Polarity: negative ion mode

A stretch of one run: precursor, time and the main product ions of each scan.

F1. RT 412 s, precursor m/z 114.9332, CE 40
114.933 (100%)
99.924 (1%)
97.930 (18%)
71.013 (1%)
64.081 (1%)

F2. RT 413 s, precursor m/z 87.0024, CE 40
87.027 (1%)
87.022 (1%)
87.002 (100%)
86.977 (1%)

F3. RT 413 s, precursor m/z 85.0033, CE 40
85.003 (100%)
57.992 (6%)

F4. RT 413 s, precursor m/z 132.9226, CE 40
132.922 (12%)
115.920 (100%)
100.932 (20%)
99.924 (1%)

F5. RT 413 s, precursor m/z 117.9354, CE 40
101.923 (17%)
100.925 (47%)
99.925 (100%)
74.032 (1%)
74.023 (1%)

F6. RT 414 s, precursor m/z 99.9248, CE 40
99.955 (1%)
99.949 (1%)
99.925 (100%)

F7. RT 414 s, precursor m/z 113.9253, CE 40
113.925 (100%)
97.930 (22%)
68.995 (1%)

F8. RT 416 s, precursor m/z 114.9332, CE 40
114.933 (100%)
99.924 (1%)
97.930 (19%)

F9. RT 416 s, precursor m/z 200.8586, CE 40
200.858 (94%)
182.082 (4%)
158.892 (1%)
157.105 (1%)
156.132 (1%)
156.102 (17%)
154.087 (2%)
139.112 (3%)
132.074 (1%)
130.086 (16%)
128.107 (2%)
121.064 (4%)
116.071 (8%)
100.966 (15%)
99.925 (100%)
85.028 (2%)
79.956 (1%)
57.033 (1%)

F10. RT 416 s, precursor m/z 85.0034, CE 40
85.003 (100%)
69.034 (1%)
57.992 (5%)

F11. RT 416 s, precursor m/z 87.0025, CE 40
87.028 (1%)
87.002 (100%)
86.977 (1%)

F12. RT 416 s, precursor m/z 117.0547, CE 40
117.055 (3%)
100.925 (18%)
99.925 (100%)
71.049 (3%)

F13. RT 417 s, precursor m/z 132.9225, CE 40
132.922 (12%)
115.919 (100%)
100.932 (19%)

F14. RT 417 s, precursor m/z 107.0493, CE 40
107.049 (100%)
106.041 (1%)

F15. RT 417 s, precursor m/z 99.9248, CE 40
99.955 (1%)
99.949 (1%)
99.924 (100%)

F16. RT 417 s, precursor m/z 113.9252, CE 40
113.925 (100%)
97.930 (22%)

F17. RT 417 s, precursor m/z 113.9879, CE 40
97.930 (100%)

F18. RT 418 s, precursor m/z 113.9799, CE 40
97.930 (100%)

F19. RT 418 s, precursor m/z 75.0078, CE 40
75.008 (100%)
72.992 (5%)

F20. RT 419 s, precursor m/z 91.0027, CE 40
64.018 (100%)
55.118 (99%)

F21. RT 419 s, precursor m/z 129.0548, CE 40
129.057 (100%)
123.936 (14%)
99.924 (67%)
85.028 (28%)
84.937 (67%)

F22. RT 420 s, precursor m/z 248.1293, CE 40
248.129 (100%)
215.049 (8%)
203.987 (22%)
184.001 (32%)
164.071 (62%)
156.922 (8%)
147.044 (25%)
130.086 (30%)
128.927 (7%)
119.049 (6%)
115.920 (20%)
112.933 (5%)
112.076 (8%)
100.075 (15%)
99.925 (97%)
91.054 (12%)
84.937 (18%)
83.930 (17%)

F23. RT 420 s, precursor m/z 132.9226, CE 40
132.922 (12%)
115.920 (100%)
100.933 (19%)
86.068 (2%)
71.012 (1%)

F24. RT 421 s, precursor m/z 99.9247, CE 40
99.971 (1%)
99.955 (1%)
99.925 (100%)

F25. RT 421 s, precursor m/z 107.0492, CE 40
107.049 (100%)
89.925 (5%)

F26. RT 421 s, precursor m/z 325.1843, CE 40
325.185 (100%)
305.096 (1%)
200.980 (4%)
197.027 (2%)
184.018 (3%)
183.048 (2%)
183.011 (36%)
178.998 (2%)
151.002 (5%)
150.041 (6%)
133.013 (2%)
130.086 (2%)
123.043 (2%)
114.055 (1%)
111.019 (13%)
89.023 (2%)
79.957 (2%)
78.958 (5%)

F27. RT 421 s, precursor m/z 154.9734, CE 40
154.973 (21%)
110.983 (100%)
96.959 (2%)
87.002 (2%)
66.993 (32%)

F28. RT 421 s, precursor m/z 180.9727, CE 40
180.972 (19%)
163.038 (10%)
160.946 (26%)
153.018 (71%)
152.010 (19%)
137.060 (4%)
136.982 (100%)
136.908 (4%)
135.044 (10%)
119.049 (12%)
112.985 (16%)
111.007 (5%)
109.028 (59%)
108.020 (59%)
107.049 (5%)
92.993 (56%)
92.919 (8%)
59.013 (5%)

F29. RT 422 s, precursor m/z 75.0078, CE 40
75.008 (100%)
72.992 (6%)
56.924 (1%)

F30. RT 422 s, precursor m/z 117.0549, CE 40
117.055 (7%)
100.925 (8%)
99.925 (100%)
73.028 (6%)
71.049 (7%)

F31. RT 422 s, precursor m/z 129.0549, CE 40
129.056 (13%)
99.925 (2%)
85.040 (1%)
85.028 (5%)
84.984 (100%)

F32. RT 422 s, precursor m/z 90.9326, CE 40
90.932 (100%)
50.002 (1%)

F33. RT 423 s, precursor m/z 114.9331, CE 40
114.933 (100%)
97.930 (19%)

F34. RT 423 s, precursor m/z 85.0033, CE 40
85.003 (100%)
57.992 (5%)

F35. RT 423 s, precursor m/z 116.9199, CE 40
100.925 (7%)
99.925 (100%)

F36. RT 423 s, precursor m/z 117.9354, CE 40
101.923 (15%)
100.925 (100%)
99.925 (70%)
74.023 (3%)

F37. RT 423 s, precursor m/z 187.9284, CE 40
144.045 (9%)
143.938 (29%)
126.100 (10%)
125.096 (100%)
123.081 (6%)
116.927 (14%)
116.049 (4%)
115.920 (10%)
108.052 (12%)
107.049 (36%)
100.932 (12%)
99.948 (83%)
99.925 (34%)
97.932 (8%)
97.065 (10%)
85.946 (4%)
83.930 (6%)
79.956 (11%)

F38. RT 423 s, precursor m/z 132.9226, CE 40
132.922 (12%)
115.919 (100%)
100.933 (19%)

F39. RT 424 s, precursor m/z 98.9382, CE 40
98.938 (100%)
78.965 (9%)
71.013 (2%)
55.017 (2%)
50.003 (5%)

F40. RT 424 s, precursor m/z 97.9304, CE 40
98.023 (6%)
97.958 (5%)
97.930 (100%)

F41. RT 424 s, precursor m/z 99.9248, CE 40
99.955 (1%)
99.949 (1%)
99.924 (100%)
99.893 (1%)

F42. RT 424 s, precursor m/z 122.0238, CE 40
94.028 (100%)
78.034 (20%)
66.033 (10%)

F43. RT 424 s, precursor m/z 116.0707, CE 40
116.071 (6%)
99.925 (100%)

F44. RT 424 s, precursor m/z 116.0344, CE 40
99.925 (100%)

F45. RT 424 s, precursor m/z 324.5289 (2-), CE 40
538.049 (11%)
305.455 (7%)
225.784 (6%)
210.998 (8%)
189.539 (6%)
161.378 (7%)
150.040 (50%)
133.015 (18%)
111.019 (100%)
99.925 (11%)
96.969 (13%)
78.958 (31%)
54.633 (8%)

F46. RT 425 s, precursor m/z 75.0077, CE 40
75.008 (100%)
72.992 (4%)

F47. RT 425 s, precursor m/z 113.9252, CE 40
113.925 (100%)
97.930 (24%)
69.998 (2%)

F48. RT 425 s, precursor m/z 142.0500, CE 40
115.029 (100%)

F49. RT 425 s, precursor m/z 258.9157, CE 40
214.109 (18%)
190.927 (42%)
167.082 (26%)
146.937 (84%)
128.035 (11%)
102.948 (100%)

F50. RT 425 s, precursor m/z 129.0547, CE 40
129.056 (7%)
99.925 (1%)
85.028 (3%)
84.984 (100%)
84.938 (2%)

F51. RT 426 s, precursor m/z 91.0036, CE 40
79.487 (9%)
65.013 (100%)
63.549 (9%)

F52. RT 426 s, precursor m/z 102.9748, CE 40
102.975 (100%)
87.924 (1%)
59.013 (2%)
58.958 (1%)
57.033 (1%)

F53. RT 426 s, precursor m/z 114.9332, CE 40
114.933 (100%)
97.930 (19%)

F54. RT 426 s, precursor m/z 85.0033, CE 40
85.003 (100%)
57.992 (5%)

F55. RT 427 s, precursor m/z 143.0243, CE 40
143.024 (100%)
115.028 (7%)

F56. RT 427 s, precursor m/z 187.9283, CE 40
144.044 (8%)
143.938 (33%)
141.868 (4%)
126.099 (9%)
125.096 (93%)
123.081 (5%)
116.927 (4%)
116.049 (4%)
108.053 (16%)
107.049 (39%)
100.932 (5%)
99.948 (100%)
99.926 (11%)
97.932 (11%)
97.065 (10%)
87.924 (4%)
79.956 (12%)
59.013 (4%)

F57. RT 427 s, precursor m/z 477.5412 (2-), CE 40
725.696 (7%)
494.163 (6%)
402.010 (10%)
305.479 (10%)
219.808 (8%)
210.999 (9%)
174.980 (11%)
158.924 (21%)
150.042 (25%)
133.016 (9%)
111.019 (100%)
96.968 (11%)
78.958 (80%)

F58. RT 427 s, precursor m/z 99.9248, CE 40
100.002 (1%)
99.925 (100%)

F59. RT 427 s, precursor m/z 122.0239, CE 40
122.025 (100%)
94.029 (57%)
78.034 (8%)

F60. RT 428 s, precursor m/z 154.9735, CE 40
154.973 (20%)
110.983 (100%)
96.959 (2%)
66.993 (31%)

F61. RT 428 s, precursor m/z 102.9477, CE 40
87.924 (55%)
59.013 (100%)
58.957 (51%)
57.033 (42%)

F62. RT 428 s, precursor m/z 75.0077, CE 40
75.008 (100%)
72.992 (4%)

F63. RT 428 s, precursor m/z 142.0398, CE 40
102.055 (39%)
100.075 (60%)
99.948 (100%)
79.956 (38%)
69.881 (28%)

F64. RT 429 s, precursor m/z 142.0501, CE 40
139.036 (100%)
115.030 (92%)
64.991 (89%)

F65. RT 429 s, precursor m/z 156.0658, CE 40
156.063 (100%)
111.986 (19%)
110.982 (23%)
82.065 (33%)

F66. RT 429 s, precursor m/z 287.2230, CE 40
287.222 (29%)
259.061 (6%)
243.072 (2%)
151.031 (3%)
151.003 (88%)
135.044 (100%)
134.036 (2%)
125.023 (11%)
115.148 (1%)
109.142 (2%)
109.028 (2%)
107.013 (15%)
83.013 (4%)
65.002 (13%)

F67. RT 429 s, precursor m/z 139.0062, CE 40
139.005 (52%)
96.959 (100%)

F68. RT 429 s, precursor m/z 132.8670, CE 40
132.867 (100%)
115.920 (97%)
115.002 (4%)
100.932 (22%)
89.023 (3%)
87.008 (3%)
86.068 (3%)
71.013 (7%)

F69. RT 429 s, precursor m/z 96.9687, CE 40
79.956 (41%)
78.958 (100%)

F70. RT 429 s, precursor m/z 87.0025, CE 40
87.002 (100%)

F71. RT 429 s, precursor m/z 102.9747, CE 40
102.975 (100%)
87.924 (1%)
59.013 (2%)
58.958 (1%)
57.033 (1%)

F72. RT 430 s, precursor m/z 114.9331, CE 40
114.933 (100%)
97.930 (17%)
71.049 (1%)

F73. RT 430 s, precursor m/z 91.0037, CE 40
65.013 (100%)

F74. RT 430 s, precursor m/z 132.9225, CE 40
132.921 (13%)
115.919 (100%)
115.003 (3%)
100.933 (20%)
89.022 (3%)
87.008 (4%)
71.012 (8%)
50.071 (2%)
